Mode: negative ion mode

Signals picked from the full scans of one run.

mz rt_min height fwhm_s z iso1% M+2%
179.072 3.85 6.2e1 3 - - -
221.082 3.85 6.2e1 4 - - -
770.214 3.85 6.0e1 5 - - -
207.056 3.85 5.3e1 3 - - -
861.137 3.85 4.9e1 3 - - -
530.036 3.86 3.8e2 4 - - -
531.045 3.86 2.3e2 5 1 27 -
607.168 3.86 6.2e1 3 - - -
860.125 3.86 5.6e1 3 - - -
485.034 3.86 5.0e1 5 - - -
528.026 3.86 4.9e1 4 - - -
137.009 3.86 4.7e1 29 - - -
581.184 3.87 3.8e1 2 - - -
468.156 3.89 1.5e2 3 - - -
593.154 3.89 8.5e1 4 1 36 -
231.062 3.90 9.1e2 3 - - -
232.073 3.90 1.7e2 3 - - -
755.201 3.90 1.6e2 3 - - -
1008.047 3.92 5.3e1 2 - - -
477.042 3.93 4.3e3 2 - - -
478.058 3.93 1.4e3 3 - - -
479.061 3.93 1.0e3 3 1 18 36
509.053 3.93 2.7e2 3 - - -
873.165 3.93 2.0e2 3 1 39 51
493.060 3.93 1.8e2 3 1 28 -
575.978 3.93 1.7e2 3 - - -
955.135 3.93 8.5e1 3 - - -
525.047 3.93 7.3e1 3 1 25 -
861.172 3.93 6.9e1 3 - - -
475.050 3.93 4.8e1 3 - - -
510.064 3.94 5.5e1 4 - - -
506.121 3.95 2.2e2 3 - - -
483.059 3.95 5.1e1 5 - - -
508.114 3.95 4.4e1 3 - - -
389.125 3.96 1.2e2 3 - - -
551.172 3.96 7.2e1 3 - - -
507.118 3.96 6.1e1 3 - - -
341.112 3.96 3.9e1 3 - - -
205.051 3.97 4.5e2 4 1 18 -
386.116 3.98 5.4e2 3 1 24 -
